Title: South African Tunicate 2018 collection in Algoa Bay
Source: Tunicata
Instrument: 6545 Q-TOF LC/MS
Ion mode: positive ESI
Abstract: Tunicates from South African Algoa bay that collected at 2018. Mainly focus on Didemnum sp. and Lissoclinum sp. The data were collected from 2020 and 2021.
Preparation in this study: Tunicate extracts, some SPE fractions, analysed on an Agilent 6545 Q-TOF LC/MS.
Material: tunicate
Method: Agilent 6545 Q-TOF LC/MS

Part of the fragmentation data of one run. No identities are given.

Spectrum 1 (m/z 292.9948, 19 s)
| m/z | rel. int. |
|---|---|
| 256.007 | 1 |
| 232.992 | 81 |
| 214.981 | 100 |
| 172.988 | 51 |
| 154.978 | 77 |
| 139.954 | 2 |
| 136.967 | 10 |
| 121.943 | 1 |

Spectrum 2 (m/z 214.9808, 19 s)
| m/z | rel. int. |
|---|---|
| 214.981 | 19 |
| 172.988 | 82 |
| 157.965 | 2 |
| 154.978 | 100 |
| 139.954 | 4 |
| 136.967 | 7 |
| 121.943 | 2 |

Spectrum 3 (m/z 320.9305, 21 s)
| m/z | rel. int. |
|---|---|
| 320.930 | 47 |
| 260.926 | 45 |
| 234.989 | 72 |
| 232.992 | 63 |
| 216.978 | 88 |
| 214.981 | 77 |
| 174.985 | 42 |
| 172.988 | 43 |
| 165.007 | 100 |
| 154.978 | 40 |

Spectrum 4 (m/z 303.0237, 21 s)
| m/z | rel. int. |
|---|---|
| 243.021 | 2 |
| 225.010 | 61 |
| 188.022 | 3 |
| 183.017 | 16 |
| 165.006 | 100 |
| 155.022 | 4 |
| 146.996 | 10 |
| 137.012 | 11 |
| 119.001 | 1 |

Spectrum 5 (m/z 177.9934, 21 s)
| m/z | rel. int. |
|---|---|
| 177.994 | 3 |
| 172.988 | 100 |
| 157.965 | 7 |
| 155.022 | 7 |
| 154.978 | 84 |
| 148.060 | 3 |
| 146.117 | 6 |
| 139.954 | 6 |
| 137.012 | 14 |
| 116.005 | 4 |

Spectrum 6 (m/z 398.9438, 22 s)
| m/z | rel. int. |
|---|---|
| 320.929 | 100 |
| 260.926 | 25 |
| 234.988 | 35 |
| 232.991 | 35 |
| 225.010 | 23 |
| 216.978 | 49 |
| 214.981 | 45 |
| 172.988 | 11 |
| 165.006 | 39 |
| 154.978 | 16 |

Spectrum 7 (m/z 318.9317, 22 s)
| m/z | rel. int. |
|---|---|
| 318.932 | 24 |
| 258.929 | 27 |
| 232.992 | 78 |
| 225.010 | 26 |
| 214.981 | 100 |
| 180.984 | 59 |
| 172.988 | 46 |
| 165.006 | 73 |
| 162.973 | 29 |
| 154.978 | 46 |

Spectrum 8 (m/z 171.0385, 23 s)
| m/z | rel. int. |
|---|---|
| 141.037 | 100 |
| 140.014 | 19 |
| 138.018 | 33 |
| 133.004 | 14 |
| 132.031 | 14 |
| 132.016 | 26 |
| 111.035 | 87 |
| 110.013 | 38 |
| 109.015 | 22 |
| 108.016 | 87 |

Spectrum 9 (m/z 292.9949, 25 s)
| m/z | rel. int. |
|---|---|
| 256.007 | 1 |
| 232.992 | 80 |
| 214.981 | 100 |
| 172.988 | 45 |
| 154.978 | 68 |
| 139.954 | 1 |
| 136.967 | 8 |

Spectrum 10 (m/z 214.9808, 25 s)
| m/z | rel. int. |
|---|---|
| 214.981 | 15 |
| 177.994 | 1 |
| 172.988 | 84 |
| 157.965 | 2 |
| 154.978 | 100 |
| 139.954 | 5 |
| 136.967 | 9 |
| 121.944 | 2 |
| 116.070 | 1 |

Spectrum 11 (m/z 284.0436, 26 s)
| m/z | rel. int. |
|---|---|
| 224.072 | 9 |
| 224.040 | 42 |
| 206.030 | 58 |
| 196.045 | 17 |
| 178.035 | 9 |
| 165.008 | 3 |
| 152.057 | 100 |
| 118.086 | 4 |
| 101.003 | 3 |
| 94.065 | 52 |

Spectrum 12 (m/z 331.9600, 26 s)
| m/z | rel. int. |
|---|---|
| 331.960 | 10 |
| 272.046 | 7 |
| 271.956 | 100 |
| 270.955 | 13 |
| 269.959 | 10 |
| 254.047 | 24 |
| 194.043 | 41 |
| 167.003 | 16 |
| 166.008 | 38 |
| 165.007 | 32 |

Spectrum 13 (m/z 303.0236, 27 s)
| m/z | rel. int. |
|---|---|
| 243.020 | 1 |
| 225.010 | 61 |
| 188.022 | 1 |
| 183.017 | 12 |
| 165.007 | 100 |
| 155.022 | 3 |
| 146.996 | 15 |
| 138.055 | 17 |
| 137.012 | 11 |
| 119.001 | 2 |

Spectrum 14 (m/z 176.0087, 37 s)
| m/z | rel. int. |
|---|---|
| 159.067 | 6 |
| 146.007 | 11 |
| 137.001 | 5 |
| 125.010 | 9 |
| 122.060 | 2 |
| 116.005 | 100 |
| 107.000 | 30 |
| 97.994 | 2 |
| 86.004 | 4 |
| 76.998 | 2 |

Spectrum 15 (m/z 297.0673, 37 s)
| m/z | rel. int. |
|---|---|
| 237.064 | 17 |
| 236.984 | 5 |
| 219.054 | 100 |
| 209.069 | 14 |
| 207.054 | 5 |
| 191.059 | 44 |
| 189.043 | 16 |
| 160.037 | 3 |
| 133.017 | 6 |
| 118.086 | 6 |

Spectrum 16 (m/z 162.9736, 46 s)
| m/z | rel. int. |
|---|---|
| 162.973 | 3 |
| 140.030 | 3 |
| 139.982 | 6 |
| 120.981 | 6 |
| 116.966 | 2 |
| 105.070 | 5 |
| 102.970 | 18 |
| 85.059 | 30 |
| 84.960 | 100 |
| 79.021 | 29 |

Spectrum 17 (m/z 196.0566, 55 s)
| m/z | rel. int. |
|---|---|
| 196.059 | 100 |
| 151.023 | 31 |
| 137.009 | 64 |
| 136.054 | 13 |
| 118.043 | 51 |
| 106.998 | 25 |
| 104.028 | 20 |
| 89.006 | 14 |
| 87.079 | 24 |
| 86.071 | 27 |

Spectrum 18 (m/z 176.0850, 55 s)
| m/z | rel. int. |
|---|---|
| 176.085 | 100 |
| 159.067 | 8 |
| 125.002 | 22 |
| 120.059 | 36 |
| 117.037 | 57 |
| 116.005 | 59 |
| 107.000 | 20 |
| 106.992 | 9 |
| 103.032 | 32 |
| 97.008 | 7 |

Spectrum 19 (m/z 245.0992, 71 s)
| m/z | rel. int. |
|---|---|
| 245.099 | 100 |
| 209.135 | 1 |
| 184.977 | 2 |
| 180.984 | 17 |
| 162.973 | 8 |
| 113.971 | 1 |
| 102.970 | 2 |
| 88.953 | 1 |
| 86.074 | 1 |
| 84.960 | 11 |

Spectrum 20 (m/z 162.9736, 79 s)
| m/z | rel. int. |
|---|---|
| 162.974 | 3 |
| 140.030 | 7 |
| 139.982 | 27 |
| 120.981 | 8 |
| 116.966 | 12 |
| 102.970 | 19 |
| 85.059 | 9 |
| 84.960 | 100 |
| 80.945 | 4 |
| 79.021 | 9 |

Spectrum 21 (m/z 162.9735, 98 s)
| m/z | rel. int. |
|---|---|
| 140.030 | 13 |
| 139.982 | 40 |
| 120.981 | 7 |
| 116.997 | 4 |
| 116.966 | 16 |
| 102.970 | 21 |
| 85.059 | 9 |
| 84.960 | 100 |
| 80.945 | 6 |
| 79.021 | 8 |

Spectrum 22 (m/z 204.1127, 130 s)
| m/z | rel. int. |
|---|---|
| 204.113 | 100 |
| 198.995 | 1 |
| 180.984 | 21 |
| 176.118 | 3 |
| 162.973 | 8 |
| 120.981 | 2 |
| 120.081 | 71 |
| 113.058 | 3 |
| 102.970 | 5 |
| 84.960 | 28 |

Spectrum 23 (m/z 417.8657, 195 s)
| m/z | rel. int. |
|---|---|
| 417.865 | 100 |
| 372.808 | 73 |
| 357.784 | 55 |
| 293.889 | 6 |
| 291.891 | 14 |
| 278.866 | 1 |
| 276.867 | 2 |
| 209.966 | 1 |
| 197.949 | 1 |

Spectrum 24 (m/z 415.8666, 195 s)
| m/z | rel. int. |
|---|---|
| 415.867 | 100 |
| 370.809 | 79 |
| 355.786 | 69 |
| 291.890 | 15 |
| 289.893 | 6 |
| 276.869 | 2 |
| 262.857 | 1 |

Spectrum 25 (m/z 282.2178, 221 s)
| m/z | rel. int. |
|---|---|
| 282.220 | 89 |
| 250.191 | 100 |
| 236.176 | 16 |
| 222.196 | 5 |
| 179.154 | 6 |
| 169.159 | 10 |
| 114.066 | 26 |
| 95.086 | 7 |
| 85.065 | 3 |
| 81.070 | 7 |

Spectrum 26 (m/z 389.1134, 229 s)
| m/z | rel. int. |
|---|---|
| 389.113 | 17 |
| 353.136 | 10 |
| 348.123 | 3 |
| 309.159 | 8 |
| 273.182 | 8 |
| 268.166 | 3 |
| 255.172 | 8 |
| 172.943 | 2 |
| 142.938 | 100 |
| 80.948 | 23 |

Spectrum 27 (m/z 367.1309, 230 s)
| m/z | rel. int. |
|---|---|
| 349.273 | 6 |
| 335.240 | 4 |
| 287.175 | 12 |
| 269.165 | 5 |
| 251.198 | 11 |
| 233.187 | 100 |
| 95.085 | 5 |
| 93.069 | 3 |
| 84.081 | 3 |
| 81.070 | 4 |

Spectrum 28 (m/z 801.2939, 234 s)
| m/z | rel. int. |
|---|---|
| 457.152 | 29 |
| 455.154 | 9 |
| 426.109 | 10 |
| 424.112 | 3 |
| 372.061 | 1 |
| 87.100 | 1 |
| 86.096 | 100 |
| 84.081 | 3 |
| 77.015 | 1 |

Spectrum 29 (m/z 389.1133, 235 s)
| m/z | rel. int. |
|---|---|
| 389.112 | 17 |
| 353.137 | 8 |
| 348.123 | 2 |
| 309.159 | 2 |
| 273.182 | 3 |
| 255.172 | 2 |
| 142.938 | 100 |
| 95.085 | 1 |
| 81.070 | 2 |
| 80.948 | 25 |

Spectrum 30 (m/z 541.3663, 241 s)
| m/z | rel. int. |
|---|---|
| 506.329 | 11 |
| 400.256 | 3 |
| 367.298 | 4 |
| 355.299 | 1 |
| 349.290 | 5 |
| 337.288 | 13 |
| 184.073 | 1 |
| 152.037 | 100 |
| 143.086 | 1 |
| 140.037 | 3 |

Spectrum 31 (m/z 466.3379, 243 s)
| m/z | rel. int. |
|---|---|
| 466.332 | 100 |
| 448.324 | 8 |
| 434.325 | 4 |
| 346.293 | 3 |
| 304.284 | 56 |
| 286.273 | 15 |
| 268.263 | 12 |
| 224.112 | 3 |
| 206.102 | 3 |
| 85.028 | 4 |

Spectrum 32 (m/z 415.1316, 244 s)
| m/z | rel. int. |
|---|---|
| 387.171 | 4 |
| 335.173 | 35 |
| 317.164 | 10 |
| 299.198 | 46 |
| 281.187 | 100 |
| 142.939 | 8 |
| 131.086 | 5 |
| 119.085 | 4 |
| 93.070 | 3 |
| 79.054 | 3 |

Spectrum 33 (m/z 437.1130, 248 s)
| m/z | rel. int. |
|---|---|
| 437.114 | 30 |
| 401.137 | 8 |
| 396.123 | 2 |
| 342.956 | 1 |
| 299.199 | 3 |
| 160.949 | 1 |
| 142.938 | 100 |
| 80.948 | 31 |

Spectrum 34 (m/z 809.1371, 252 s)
| m/z | rel. int. |
|---|---|
| 468.014 | 30 |
| 450.988 | 23 |
| 422.992 | 62 |
| 286.104 | 33 |
| 269.078 | 95 |
| 243.062 | 100 |
| 198.040 | 43 |
| 164.053 | 23 |
| 128.053 | 32 |
| 100.076 | 72 |

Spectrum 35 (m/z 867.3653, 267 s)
| m/z | rel. int. |
|---|---|
| 453.167 | 100 |
| 437.193 | 2 |
| 312.261 | 10 |
| 311.258 | 16 |

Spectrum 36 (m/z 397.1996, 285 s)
| m/z | rel. int. |
|---|---|
| 397.199 | 100 |
| 380.294 | 52 |
| 379.313 | 3 |
| 368.295 | 7 |
| 359.219 | 3 |
| 186.091 | 5 |
| 184.074 | 5 |
| 160.076 | 14 |
| 146.060 | 2 |
| 85.028 | 3 |

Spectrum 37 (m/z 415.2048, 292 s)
| m/z | rel. int. |
|---|---|
| 398.305 | 18 |
| 368.295 | 5 |
| 281.137 | 3 |
| 184.073 | 9 |
| 176.071 | 2 |
| 162.055 | 3 |
| 160.075 | 3 |
| 133.065 | 100 |
| 131.070 | 2 |
| 119.085 | 11 |

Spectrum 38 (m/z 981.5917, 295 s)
| m/z | rel. int. |
|---|---|
| 502.290 | 100 |
| 459.248 | 54 |
| 441.239 | 3 |
| 361.272 | 6 |
| 339.290 | 49 |
| 184.072 | 8 |
| 164.008 | 40 |
| 120.966 | 41 |
| 97.101 | 4 |
| 95.085 | 4 |

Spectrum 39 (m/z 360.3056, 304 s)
| m/z | rel. int. |
|---|---|
| 342.335 | 4 |
| 342.294 | 41 |
| 184.073 | 5 |
| 163.075 | 45 |
| 136.054 | 20 |
| 105.033 | 23 |
| 101.017 | 13 |
| 87.079 | 5 |
| 86.071 | 100 |
| 84.056 | 66 |

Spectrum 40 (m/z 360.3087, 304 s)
| m/z | rel. int. |
|---|---|
| 360.314 | 100 |
| 342.335 | 1 |
| 342.294 | 9 |
| 184.073 | 2 |
| 163.075 | 12 |
| 136.054 | 5 |
| 105.033 | 4 |
| 101.017 | 2 |
| 86.071 | 24 |
| 84.056 | 14 |

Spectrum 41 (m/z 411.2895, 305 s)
| m/z | rel. int. |
|---|---|
| 411.292 | 76 |
| 393.279 | 100 |
| 283.169 | 15 |
| 281.154 | 14 |
| 265.159 | 27 |
| 255.138 | 11 |
| 217.122 | 12 |
| 201.127 | 12 |
| 199.112 | 11 |
| 111.117 | 23 |

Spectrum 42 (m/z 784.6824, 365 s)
| m/z | rel. int. |
|---|---|
| 759.751 | 3 |
| 753.184 | 3 |
| 441.339 | 16 |
| 423.324 | 20 |
| 345.356 | 5 |
| 344.352 | 100 |
| 191.107 | 6 |
| 187.111 | 5 |
| 184.073 | 33 |
| 173.096 | 5 |

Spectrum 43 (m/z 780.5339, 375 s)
| m/z | rel. int. |
|---|---|
| 780.524 | 21 |
| 768.253 | 1 |
| 583.144 | 1 |
| 206.015 | 1 |
| 184.073 | 100 |
| 178.789 | 1 |
| 168.078 | 3 |
| 124.999 | 5 |
| 103.039 | 2 |
| 86.096 | 11 |

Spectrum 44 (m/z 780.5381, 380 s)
| m/z | rel. int. |
|---|---|
| 370.367 | 1 |
| 331.227 | 1 |
| 184.073 | 100 |
| 168.078 | 4 |
| 125.000 | 6 |
| 103.039 | 1 |
| 86.096 | 12 |

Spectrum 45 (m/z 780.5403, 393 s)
| m/z | rel. int. |
|---|---|
| 775.666 | 1 |
| 471.041 | 1 |
| 184.073 | 100 |
| 182.161 | 1 |
| 168.078 | 6 |
| 125.000 | 7 |
| 86.096 | 11 |

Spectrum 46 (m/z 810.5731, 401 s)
| m/z | rel. int. |
|---|---|
| 810.568 | 62 |
| 716.504 | 2 |
| 469.294 | 3 |
| 306.895 | 2 |
| 184.073 | 100 |
| 150.036 | 2 |
| 146.982 | 3 |
| 126.123 | 2 |
| 125.000 | 6 |
| 86.096 | 12 |

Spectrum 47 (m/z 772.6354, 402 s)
| m/z | rel. int. |
|---|---|
| 574.486 | 2 |
| 306.242 | 1 |
| 193.158 | 19 |
| 184.073 | 100 |
| 147.080 | 1 |
| 145.101 | 2 |
| 125.000 | 4 |
| 104.107 | 1 |
| 86.096 | 10 |
| 82.065 | 1 |

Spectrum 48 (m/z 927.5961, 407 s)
| m/z | rel. int. |
|---|---|
| 481.292 | 100 |
| 469.292 | 51 |
| 355.224 | 16 |
| 343.224 | 8 |
| 184.073 | 2 |

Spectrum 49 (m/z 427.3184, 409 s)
| m/z | rel. int. |
|---|---|
| 427.318 | 100 |
| 410.341 | 94 |
| 409.308 | 5 |
| 395.294 | 5 |
| 381.315 | 3 |
| 377.285 | 3 |
| 315.196 | 3 |
| 163.073 | 23 |
| 95.085 | 3 |
| 81.070 | 4 |

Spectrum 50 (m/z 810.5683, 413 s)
| m/z | rel. int. |
|---|---|
| 810.568 | 100 |
| 792.570 | 2 |
| 688.259 | 2 |
| 643.164 | 2 |
| 627.535 | 2 |
| 185.076 | 2 |
| 184.073 | 94 |
| 146.982 | 3 |
| 125.000 | 5 |
| 86.096 | 16 |

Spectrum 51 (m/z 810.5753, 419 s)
| m/z | rel. int. |
|---|---|
| 810.568 | 67 |
| 792.564 | 3 |
| 558.719 | 1 |
| 519.410 | 1 |
| 383.429 | 1 |
| 184.073 | 100 |
| 146.982 | 3 |
| 125.000 | 7 |
| 112.013 | 1 |
| 86.097 | 13 |

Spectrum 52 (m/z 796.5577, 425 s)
| m/z | rel. int. |
|---|---|
| 796.553 | 96 |
| 778.541 | 2 |
| 372.382 | 2 |
| 185.077 | 2 |
| 184.073 | 100 |
| 146.981 | 2 |
| 140.068 | 1 |
| 125.000 | 6 |
| 97.101 | 1 |
| 86.097 | 10 |

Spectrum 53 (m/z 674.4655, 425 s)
| m/z | rel. int. |
|---|---|
| 527.300 | 11 |
| 489.248 | 6 |
| 471.237 | 11 |
| 433.186 | 8 |
| 415.176 | 16 |
| 323.185 | 31 |
| 267.122 | 32 |
| 184.073 | 100 |
| 163.111 | 6 |
| 86.096 | 10 |

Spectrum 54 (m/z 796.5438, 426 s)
| m/z | rel. int. |
|---|---|
| 796.553 | 86 |
| 778.542 | 3 |
| 542.330 | 2 |
| 495.333 | 1 |
| 372.385 | 3 |
| 185.077 | 2 |
| 184.073 | 100 |
| 125.000 | 4 |
| 104.107 | 2 |
| 86.097 | 10 |

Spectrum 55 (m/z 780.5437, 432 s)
| m/z | rel. int. |
|---|---|
| 721.493 | 3 |
| 597.503 | 4 |
| 535.587 | 1 |
| 359.256 | 2 |
| 184.073 | 100 |
| 168.078 | 12 |
| 125.000 | 6 |
| 86.096 | 13 |

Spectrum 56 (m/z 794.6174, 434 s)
| m/z | rel. int. |
|---|---|
| 735.534 | 6 |
| 398.400 | 3 |
| 185.076 | 2 |
| 184.073 | 100 |
| 168.078 | 1 |
| 146.982 | 4 |
| 125.000 | 6 |
| 97.101 | 2 |
| 86.097 | 13 |
| 83.086 | 2 |

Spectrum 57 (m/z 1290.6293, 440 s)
| m/z | rel. int. |
|---|---|
| 1207.464 | 4 |
| 954.501 | 4 |
| 637.305 | 100 |
| 581.242 | 74 |
| 525.180 | 36 |
| 469.115 | 10 |
| 393.086 | 13 |
| 337.024 | 19 |
| 225.028 | 4 |
| 147.116 | 6 |

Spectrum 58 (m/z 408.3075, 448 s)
| m/z | rel. int. |
|---|---|
| 266.173 | 23 |
| 250.178 | 100 |
| 221.175 | 28 |
| 206.152 | 14 |
| 192.136 | 13 |
| 178.120 | 16 |
| 164.105 | 19 |
| 150.089 | 17 |
| 94.026 | 45 |
| 81.019 | 95 |

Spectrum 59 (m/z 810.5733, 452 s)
| m/z | rel. int. |
|---|---|
| 810.569 | 79 |
| 627.533 | 2 |
| 542.326 | 2 |
| 193.158 | 1 |
| 184.073 | 100 |
| 146.982 | 4 |
| 125.000 | 6 |
| 104.107 | 2 |
| 91.907 | 1 |
| 86.097 | 16 |

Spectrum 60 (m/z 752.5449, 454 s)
| m/z | rel. int. |
|---|---|
| 693.447 | 5 |
| 569.454 | 10 |
| 547.472 | 2 |
| 184.073 | 100 |
| 146.982 | 15 |
| 125.000 | 6 |
| 104.107 | 2 |
| 95.086 | 3 |
| 86.096 | 17 |
| 81.070 | 2 |

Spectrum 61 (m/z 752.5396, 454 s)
| m/z | rel. int. |
|---|---|
| 693.444 | 7 |
| 569.453 | 9 |
| 547.470 | 2 |
| 184.073 | 100 |
| 146.982 | 16 |
| 125.000 | 4 |
| 104.107 | 1 |
| 95.085 | 2 |
| 86.097 | 17 |
| 81.070 | 2 |

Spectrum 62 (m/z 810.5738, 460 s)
| m/z | rel. int. |
|---|---|
| 810.568 | 88 |
| 792.564 | 3 |
| 682.453 | 2 |
| 386.399 | 6 |
| 193.158 | 2 |
| 184.073 | 100 |
| 146.982 | 2 |
| 125.000 | 6 |
| 104.107 | 2 |
| 86.096 | 13 |

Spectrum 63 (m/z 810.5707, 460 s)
| m/z | rel. int. |
|---|---|
| 810.569 | 50 |
| 792.585 | 2 |
| 735.218 | 1 |
| 386.401 | 6 |
| 193.159 | 2 |
| 184.073 | 100 |
| 146.982 | 1 |
| 125.000 | 4 |
| 104.107 | 2 |
| 86.097 | 11 |

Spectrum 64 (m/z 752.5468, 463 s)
| m/z | rel. int. |
|---|---|
| 693.448 | 5 |
| 611.497 | 2 |
| 569.453 | 6 |
| 184.073 | 100 |
| 146.982 | 13 |
| 125.000 | 5 |
| 109.101 | 2 |
| 95.085 | 2 |
| 86.096 | 15 |
| 81.070 | 2 |

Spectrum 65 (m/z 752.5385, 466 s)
| m/z | rel. int. |
|---|---|
| 752.528 | 6 |
| 693.450 | 7 |
| 569.454 | 10 |
| 547.472 | 2 |
| 184.073 | 100 |
| 146.982 | 13 |
| 125.000 | 5 |
| 95.085 | 3 |
| 86.096 | 15 |
| 81.070 | 2 |

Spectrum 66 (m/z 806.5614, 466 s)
| m/z | rel. int. |
|---|---|
| 185.077 | 3 |
| 184.073 | 100 |
| 125.000 | 6 |
| 104.107 | 1 |
| 86.097 | 10 |

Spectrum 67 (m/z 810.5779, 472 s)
| m/z | rel. int. |
|---|---|
| 810.569 | 77 |
| 682.450 | 7 |
| 386.400 | 2 |
| 186.077 | 2 |
| 185.078 | 2 |
| 184.073 | 100 |
| 146.982 | 2 |
| 125.000 | 5 |
| 104.107 | 3 |
| 86.096 | 12 |

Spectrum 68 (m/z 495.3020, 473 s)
| m/z | rel. int. |
|---|---|
| 495.306 | 100 |
| 461.724 | 1 |
| 454.337 | 20 |
| 453.332 | 2 |
| 393.049 | 1 |
| 355.224 | 13 |
| 341.208 | 1 |
| 87.044 | 1 |

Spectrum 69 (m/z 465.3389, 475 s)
| m/z | rel. int. |
|---|---|
| 465.335 | 100 |
| 412.340 | 4 |
| 357.240 | 15 |
| 142.977 | 4 |
| 110.942 | 3 |
| 91.907 | 4 |

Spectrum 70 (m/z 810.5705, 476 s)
| m/z | rel. int. |
|---|---|
| 810.568 | 100 |
| 682.450 | 18 |
| 412.417 | 3 |
| 186.078 | 3 |
| 185.077 | 3 |
| 184.073 | 99 |
| 168.079 | 2 |
| 146.982 | 3 |
| 125.000 | 4 |
| 86.096 | 13 |

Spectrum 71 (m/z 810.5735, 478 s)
| m/z | rel. int. |
|---|---|
| 810.568 | 76 |
| 682.451 | 12 |
| 414.210 | 2 |
| 412.416 | 8 |
| 186.078 | 2 |
| 185.077 | 4 |
| 184.073 | 100 |
| 146.982 | 3 |
| 125.000 | 5 |
| 86.096 | 14 |

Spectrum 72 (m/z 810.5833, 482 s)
| m/z | rel. int. |
|---|---|
| 792.583 | 2 |
| 736.640 | 2 |
| 682.451 | 4 |
| 196.074 | 1 |
| 186.077 | 3 |
| 185.077 | 4 |
| 184.073 | 100 |
| 146.982 | 2 |
| 125.000 | 5 |
| 86.097 | 13 |

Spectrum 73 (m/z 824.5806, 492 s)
| m/z | rel. int. |
|---|---|
| 824.585 | 100 |
| 806.565 | 2 |
| 425.344 | 4 |
| 407.333 | 2 |
| 400.415 | 32 |
| 193.158 | 2 |
| 185.076 | 5 |
| 184.073 | 68 |
| 125.000 | 4 |
| 86.097 | 9 |

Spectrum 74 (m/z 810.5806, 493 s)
| m/z | rel. int. |
|---|---|
| 792.580 | 2 |
| 780.558 | 3 |
| 778.544 | 8 |
| 400.415 | 6 |
| 186.078 | 1 |
| 185.077 | 3 |
| 184.073 | 100 |
| 125.000 | 7 |
| 104.107 | 2 |
| 86.097 | 12 |

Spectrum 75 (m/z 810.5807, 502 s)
| m/z | rel. int. |
|---|---|
| 810.570 | 44 |
| 780.560 | 4 |
| 778.549 | 7 |
| 400.414 | 16 |
| 185.077 | 2 |
| 184.073 | 100 |
| 146.982 | 3 |
| 125.000 | 6 |
| 104.107 | 2 |
| 86.096 | 14 |

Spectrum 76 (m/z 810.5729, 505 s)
| m/z | rel. int. |
|---|---|
| 810.568 | 61 |
| 780.553 | 3 |
| 778.543 | 8 |
| 626.387 | 2 |
| 185.076 | 4 |
| 184.073 | 100 |
| 146.982 | 3 |
| 125.000 | 5 |
| 104.107 | 2 |
| 86.096 | 12 |

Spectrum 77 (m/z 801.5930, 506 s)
| m/z | rel. int. |
|---|---|
| 801.593 | 13 |
| 742.510 | 52 |
| 618.522 | 67 |
| 596.536 | 5 |
| 273.240 | 3 |
| 185.077 | 11 |
| 184.073 | 100 |
| 146.982 | 17 |
| 125.000 | 7 |
| 86.096 | 44 |

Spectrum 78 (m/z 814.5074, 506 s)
| m/z | rel. int. |
|---|---|
| 778.544 | 67 |
| 448.285 | 2 |
| 315.231 | 2 |
| 184.073 | 100 |
| 124.999 | 3 |
| 86.096 | 13 |
| 84.987 | 2 |

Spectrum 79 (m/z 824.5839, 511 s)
| m/z | rel. int. |
|---|---|
| 824.586 | 100 |
| 696.465 | 17 |
| 601.560 | 1 |
| 250.764 | 1 |
| 186.078 | 2 |
| 185.077 | 7 |
| 184.073 | 73 |
| 125.000 | 5 |
| 91.901 | 2 |
| 86.096 | 9 |

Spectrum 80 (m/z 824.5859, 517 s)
| m/z | rel. int. |
|---|---|
| 824.585 | 100 |
| 696.465 | 11 |
| 414.211 | 1 |
| 348.286 | 1 |
| 347.257 | 1 |
| 186.077 | 1 |
| 185.077 | 2 |
| 184.073 | 31 |
| 125.000 | 2 |
| 86.097 | 3 |

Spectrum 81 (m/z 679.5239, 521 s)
| m/z | rel. int. |
|---|---|
| 679.523 | 100 |
| 647.499 | 7 |
| 572.556 | 2 |
| 436.403 | 2 |
| 421.304 | 38 |
| 407.286 | 2 |
| 389.277 | 20 |
| 212.136 | 1 |
| 184.073 | 5 |
| 86.900 | 1 |

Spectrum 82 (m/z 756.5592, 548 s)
| m/z | rel. int. |
|---|---|
| 756.559 | 15 |
| 594.510 | 3 |
| 576.499 | 9 |
| 326.269 | 3 |
| 308.260 | 2 |
| 184.073 | 100 |
| 181.158 | 2 |
| 125.000 | 4 |
| 86.097 | 12 |
| 82.065 | 3 |

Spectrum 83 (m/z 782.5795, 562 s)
| m/z | rel. int. |
|---|---|
| 746.515 | 10 |
| 723.495 | 2 |
| 599.498 | 2 |
| 186.077 | 2 |
| 185.077 | 3 |
| 184.073 | 100 |
| 146.981 | 4 |
| 124.999 | 6 |
| 95.085 | 1 |
| 86.096 | 13 |

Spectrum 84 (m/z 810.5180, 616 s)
| m/z | rel. int. |
|---|---|
| 810.523 | 82 |
| 774.548 | 100 |
| 492.293 | 5 |
| 348.285 | 4 |
| 235.863 | 3 |
| 218.222 | 2 |
| 202.941 | 2 |
| 185.077 | 2 |
| 184.073 | 30 |
| 86.096 | 5 |

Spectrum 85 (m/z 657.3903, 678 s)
| m/z | rel. int. |
|---|---|
| 657.389 | 44 |
| 621.410 | 13 |
| 519.474 | 9 |
| 396.667 | 3 |
| 300.854 | 3 |
| 236.962 | 3 |
| 142.938 | 100 |
| 80.948 | 16 |
| 78.974 | 3 |

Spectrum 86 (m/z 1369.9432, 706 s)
| m/z | rel. int. |
|---|---|
| 664.456 | 71 |
| 663.453 | 69 |
| 608.394 | 41 |
| 607.391 | 57 |
| 552.331 | 32 |
| 551.328 | 51 |
| 496.268 | 52 |
| 495.266 | 100 |
| 440.208 | 21 |
| 439.203 | 49 |

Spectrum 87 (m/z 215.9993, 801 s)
| m/z | rel. int. |
|---|---|
| 174.103 | 2 |
| 173.988 | 62 |
| 146.929 | 2 |
| 87.977 | 100 |
| 86.029 | 3 |
